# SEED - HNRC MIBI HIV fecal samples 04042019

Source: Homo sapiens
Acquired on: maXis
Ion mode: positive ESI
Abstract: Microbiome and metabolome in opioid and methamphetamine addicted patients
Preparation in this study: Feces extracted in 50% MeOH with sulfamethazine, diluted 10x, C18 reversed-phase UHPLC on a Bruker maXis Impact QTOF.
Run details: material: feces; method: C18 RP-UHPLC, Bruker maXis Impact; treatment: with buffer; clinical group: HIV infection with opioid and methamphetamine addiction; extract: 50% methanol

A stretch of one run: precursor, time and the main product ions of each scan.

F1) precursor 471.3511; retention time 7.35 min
strong (>30%): 471.3513
medium (5-30%): 121.0647 128.9570 133.0885 321.2806

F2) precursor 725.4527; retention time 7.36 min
strong (>30%): 725.4557
medium (5-30%): 89.0633 133.0895 193.0900 667.3931 668.3885 722.4771 723.4773
weak (<5%): 472.3591

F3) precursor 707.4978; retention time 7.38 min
strong (>30%): 707.5014
weak (<5%): 704.5625

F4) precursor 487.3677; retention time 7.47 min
strong (>30%): 487.3682
medium (5-30%): 377.1587

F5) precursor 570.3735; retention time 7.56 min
strong (>30%): 570.3715
medium (5-30%): 133.0868
weak (<5%): 89.0628 144.0805 159.1208 166.0934 177.1148 567.3676

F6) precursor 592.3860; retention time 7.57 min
strong (>30%): 592.3859
medium (5-30%): 133.0893 144.0808
weak (<5%): 177.1135 333.1920 548.8650

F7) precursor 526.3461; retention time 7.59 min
strong (>30%): 526.3445
medium (5-30%): 89.0613 133.0873
weak (<5%): 144.0781 166.0933 177.1122 523.3544

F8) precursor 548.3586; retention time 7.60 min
strong (>30%): 548.3589
medium (5-30%): 451.3619
weak (<5%): 289.1706 455.3561 545.3562

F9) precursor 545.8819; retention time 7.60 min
strong (>30%): 89.0614 133.0874 144.0772 177.1151 245.0515 375.2026 504.3280

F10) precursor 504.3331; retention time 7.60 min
strong (>30%): 504.3331
medium (5-30%): 133.0865
weak (<5%): 87.0472 89.0604 177.1122 183.1176 188.1092

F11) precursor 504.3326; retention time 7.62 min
strong (>30%): 504.3327
medium (5-30%): 89.0610 133.0887 144.0773 177.1160
weak (<5%): 289.1670

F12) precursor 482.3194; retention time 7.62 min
strong (>30%): 482.3214
medium (5-30%): 133.0885 144.0797 149.0470 165.0921 177.1136 223.0655 225.0479 281.0521 479.3186

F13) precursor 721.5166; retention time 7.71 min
strong (>30%): 721.5150
weak (<5%): 128.9561 133.0900 718.4886

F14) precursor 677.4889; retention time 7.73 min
strong (>30%): 677.4889
weak (<5%): 89.0598 133.0890 177.1107 349.2153 373.2190

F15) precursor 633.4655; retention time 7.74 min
strong (>30%): 633.4627
medium (5-30%): 133.0874 455.3554 631.3818
weak (<5%): 177.1224 199.0248 277.2235 447.2645 559.3963

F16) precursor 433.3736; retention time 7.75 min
strong (>30%): 151.0778
medium (5-30%): 135.0838 152.0804 165.0939 177.0941 187.1117 191.1097 205.1239 295.3058

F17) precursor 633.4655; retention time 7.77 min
strong (>30%): 455.3594 631.3882 633.4648
medium (5-30%): 128.9547 133.0882 177.1114 199.0228 456.3602 630.4467

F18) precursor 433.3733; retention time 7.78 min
strong (>30%): 151.0772
medium (5-30%): 69.0710 123.0825 135.0829 152.0828 165.0919 177.0931 191.1096 205.1284 206.1275 295.3011 296.3082

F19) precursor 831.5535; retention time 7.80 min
strong (>30%): 831.5519
weak (<5%): 307.2673 308.2718 653.3763

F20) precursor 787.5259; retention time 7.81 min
strong (>30%): 787.5266
weak (<5%): 177.1131 307.2686 308.2734 309.2733 785.9963

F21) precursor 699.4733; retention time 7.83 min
strong (>30%): 699.4730
weak (<5%): 307.2664 308.2721

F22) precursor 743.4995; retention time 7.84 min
strong (>30%): 743.4985
weak (<5%): 133.0889 307.2703 308.2698 309.2783

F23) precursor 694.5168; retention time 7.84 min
strong (>30%): 307.2672
medium (5-30%): 133.0890 308.2700

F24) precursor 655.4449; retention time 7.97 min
strong (>30%): 655.4451
weak (<5%): 325.2128 375.2321 376.2314 652.9027 653.3971 653.8973

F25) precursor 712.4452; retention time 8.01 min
strong (>30%): 712.4401
medium (5-30%): 668.9307

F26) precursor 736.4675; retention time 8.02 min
strong (>30%): 165.0939 179.0504 308.0941
medium (5-30%): 162.0232 233.0621 309.0991 310.0934 733.4540 733.9589 734.4559 734.9539
weak (<5%): 180.0540 245.0644 291.0609

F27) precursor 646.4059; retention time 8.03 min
strong (>30%): 646.4047
medium (5-30%): 307.2664 607.3925 643.4252
weak (<5%): 277.2204 349.1941

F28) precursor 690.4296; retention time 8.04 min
strong (>30%): 690.4319
medium (5-30%): 133.0870 277.2302 316.1938 687.4697
weak (<5%): 519.2758

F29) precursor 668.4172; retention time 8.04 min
strong (>30%): 668.4163
medium (5-30%): 233.1902

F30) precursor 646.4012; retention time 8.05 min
strong (>30%): 646.4049
medium (5-30%): 128.9554 233.1900 349.1937 354.0848 519.2781 643.4403

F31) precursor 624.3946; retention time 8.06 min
strong (>30%): 622.0358
medium (5-30%): 540.0127
weak (<5%): 558.0231

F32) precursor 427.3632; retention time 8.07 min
strong (>30%): 165.0935
medium (5-30%): 149.0978 163.1137 166.0966 177.0937 191.1084 203.1094 205.1262 219.1401
weak (<5%): 137.0978 151.0777 175.1145 231.1456

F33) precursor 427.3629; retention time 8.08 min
strong (>30%): 165.0931
medium (5-30%): 95.0878 137.0995 149.0981 163.1147 166.0967 175.1155 177.0933 189.0941 191.1094 203.1091 205.1255 219.1400 427.3622

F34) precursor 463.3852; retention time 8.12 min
strong (>30%): 165.0938 427.3633
medium (5-30%): 97.1030 149.0971 150.1011 163.1168 166.0966 177.0923 191.1078 203.1057 205.1255 217.1238 219.1404 231.1400 233.1609
weak (<5%): 128.9530 187.1154 227.1427

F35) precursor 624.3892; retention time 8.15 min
strong (>30%): 622.0358
medium (5-30%): 540.0127
weak (<5%): 477.9953

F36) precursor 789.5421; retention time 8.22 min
strong (>30%): 789.5411
weak (<5%): 309.2823 310.2852 311.2930

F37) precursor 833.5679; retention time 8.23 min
strong (>30%): 833.5667
weak (<5%): 133.0890 177.1153 209.1416 301.2100 309.2836 310.2867 311.2863 831.5632

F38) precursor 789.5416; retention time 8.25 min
strong (>30%): 789.5431
weak (<5%): 89.0623 133.0862 254.1426 309.2860 310.2906 311.2951 786.4921

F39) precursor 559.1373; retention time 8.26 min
strong (>30%): 559.1362
medium (5-30%): 223.0651 225.0632 267.0053 269.0023 281.0549 284.0502 301.0665 355.0710 356.0750 357.0754 358.0706 557.3450
weak (<5%): 283.0561 287.0097 299.0645 301.2181 373.1006

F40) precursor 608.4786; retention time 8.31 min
strong (>30%): 309.2827
medium (5-30%): 310.2859 327.2314
weak (<5%): 328.2340

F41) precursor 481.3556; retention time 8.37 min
strong (>30%): 481.3546
medium (5-30%): 228.2356 256.2679 283.2649
weak (<5%): 284.2708 428.3737

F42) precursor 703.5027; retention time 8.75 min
strong (>30%): 703.5045
weak (<5%): 355.2644 586.4178 700.4871

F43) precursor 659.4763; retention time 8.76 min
strong (>30%): 659.4747
weak (<5%): 244.8472 657.4161

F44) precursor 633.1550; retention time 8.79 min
strong (>30%): 633.1544
medium (5-30%): 223.0661 225.0625 355.0749 356.0728 357.0720 373.1023
weak (<5%): 207.0327 224.0654 267.0013 268.0025 269.0002 281.0543 282.0554 283.0497 287.0143 343.0202 358.0745

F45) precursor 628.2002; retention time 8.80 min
strong (>30%): 223.0659 267.0018 281.0544 355.0737 356.0746
medium (5-30%): 73.0477 207.0354 224.0670 225.0468 285.0128 299.0655 341.0219 342.0240 357.0710 359.0335 371.1053 372.1042 429.0916

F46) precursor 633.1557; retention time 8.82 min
strong (>30%): 633.1561
medium (5-30%): 207.0365 223.0670 225.0608 267.0026 269.0007 281.0532 283.0510 287.0114 301.0631 343.0187 355.0734 356.0738 357.0732 358.0684
weak (<5%): 73.0486 224.0667 373.1034

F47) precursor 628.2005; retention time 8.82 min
strong (>30%): 223.0655 267.0021 281.0540 355.0735 356.0751
medium (5-30%): 73.0478 207.0343 224.0670 225.0462 282.0558 285.0135 299.0659 341.0217 342.0234 357.0730 359.0324 371.1043 625.3986

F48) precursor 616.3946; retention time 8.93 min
strong (>30%): 393.9769 477.9955 540.0111 616.3917
medium (5-30%): 269.9429 289.9494 311.9553 331.9587 351.9639 398.9745 413.9846 415.9760 455.9912 475.9994 520.0121 558.0222

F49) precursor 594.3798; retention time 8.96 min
strong (>30%): 594.3801
medium (5-30%): 184.8907 344.8104

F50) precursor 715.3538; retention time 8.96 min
strong (>30%): 599.4341 600.4365
medium (5-30%): 601.4367 713.4511
weak (<5%): 602.4415

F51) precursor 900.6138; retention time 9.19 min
strong (>30%): 900.6099
medium (5-30%): 164.9242
weak (<5%): 736.5302

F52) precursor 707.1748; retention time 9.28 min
strong (>30%): 707.1740
medium (5-30%): 356.0747 357.0713
weak (<5%): 164.9221 223.0650 225.0628 267.0038 268.0032 281.0533 283.0473 286.0104 299.0653 341.0224 342.0229 343.0190 355.0729 358.0694 431.0976

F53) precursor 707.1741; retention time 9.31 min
strong (>30%): 707.1740
medium (5-30%): 223.0640 281.0529 355.0717 357.0746
weak (<5%): 164.9239 224.0681 225.0610 282.0535 283.0527 300.0702 343.0197 356.0744 358.0726 359.0696 373.1176 431.0876 447.1219

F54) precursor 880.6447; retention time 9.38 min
strong (>30%): 538.5229 556.5339
medium (5-30%): 266.2879 284.2963 520.5290 539.5265 540.5284 557.5372 738.5422 739.5636
weak (<5%): 140.0697 256.8209

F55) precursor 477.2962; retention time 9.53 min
strong (>30%): 253.0434 309.1088
medium (5-30%): 91.0545 147.1196 177.0082 184.8926 242.8507 251.0482 254.0475 307.1071 310.1140 363.1725 365.1712 366.1730 461.2644

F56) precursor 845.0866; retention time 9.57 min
strong (>30%): 845.0879
weak (<5%): 679.4693

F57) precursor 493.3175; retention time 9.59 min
strong (>30%): 493.3165
medium (5-30%): 80.9488 184.8897

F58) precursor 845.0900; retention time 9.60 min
strong (>30%): 845.0873
weak (<5%): 587.5628 626.4234

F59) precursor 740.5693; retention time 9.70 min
strong (>30%): 740.5681
medium (5-30%): 262.2557
weak (<5%): 147.0681 149.0473 221.0863 250.2517 280.2671 281.0513 299.0617 341.0190 342.0221 342.7752 415.0427 503.1061 544.5121 625.4199 737.4468 738.5486

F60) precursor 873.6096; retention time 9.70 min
strong (>30%): 873.6070
weak (<5%): 184.8922 447.3108 505.3409 737.5098 740.5672
